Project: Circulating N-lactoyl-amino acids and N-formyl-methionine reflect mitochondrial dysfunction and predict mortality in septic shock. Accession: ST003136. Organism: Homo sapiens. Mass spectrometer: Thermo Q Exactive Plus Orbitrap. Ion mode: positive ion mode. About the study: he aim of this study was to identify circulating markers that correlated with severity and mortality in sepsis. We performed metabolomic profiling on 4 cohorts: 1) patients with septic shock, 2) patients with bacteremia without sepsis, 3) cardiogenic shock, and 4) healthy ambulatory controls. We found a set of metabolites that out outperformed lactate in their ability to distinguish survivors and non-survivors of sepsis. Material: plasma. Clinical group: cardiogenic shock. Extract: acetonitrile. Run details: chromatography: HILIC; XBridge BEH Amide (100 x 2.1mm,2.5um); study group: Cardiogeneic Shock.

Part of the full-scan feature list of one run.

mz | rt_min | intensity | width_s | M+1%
108.011 | 4.89 | 7.5e5 | 5 | -
228.098 | 4.89 | 6.4e5 | 6 | -
523.167 | 4.89 | 5.0e5 | 5 | -
373.160 | 4.89 | 5.0e5 | 5 | -
74.024 | 4.89 | 4.5e5 | 6 | -
157.097 | 4.89 | 3.1e5 | 7 | -
372.139 | 4.89 | 2.5e5 | 5 | -
217.118 | 4.89 | 2.0e5 | 6 | -
140.071 | 4.89 | 1.9e5 | 6 | -
161.094 | 4.89 | 1.9e5 | 5 | -
349.103 | 4.89 | 1.6e5 | 5 | -
170.092 | 4.89 | 1.3e5 | 7 | -
595.348 | 4.89 | 1.2e5 | 13 | -
73.078 | 4.89 | 1.1e5 | 6 | -
211.144 | 4.89 | 1.0e5 | 6 | -
213.100 | 4.89 | 1.0e5 | 5 | -
137.027 | 4.89 | 9.8e4 | 5 | -
760.584 | 4.89 | 9.2e4 | 4 | -
171.113 | 4.89 | 7.8e4 | 11 | -
99.066 | 4.89 | 6.6e4 | 5 | -
243.101 | 4.91 | 1.1e6 | 7 | -
167.048 | 4.91 | 8.1e5 | 8 | -
773.076 | 4.91 | 7.8e5 | 6 | -
196.072 | 4.91 | 7.0e5 | 5 | -
158.081 | 4.91 | 5.2e5 | 6 | -
127.021 | 4.91 | 4.9e5 | 6 | -
130.050 | 4.91 | 4.4e5 | 9 | -
493.130 | 4.91 | 3.2e5 | 6 | -
501.065 | 4.91 | 2.9e5 | 6 | -
85.027 | 4.91 | 2.8e5 | 12 | -
143.048 | 4.91 | 2.7e5 | 7 | -
188.128 | 4.91 | 2.5e5 | 5 | -
618.144 | 4.91 | 2.4e5 | 5 | -
775.073 | 4.91 | 2.3e5 | 6 | -
121.040 | 4.91 | 2.2e5 | 5 | -
187.071 | 4.91 | 2.1e5 | 6 | -
256.108 | 4.91 | 1.5e5 | 6 | -
191.139 | 4.91 | 1.4e5 | 6 | -
98.035 | 4.91 | 1.4e5 | 12 | -
176.092 | 4.91 | 1.1e5 | 6 | -
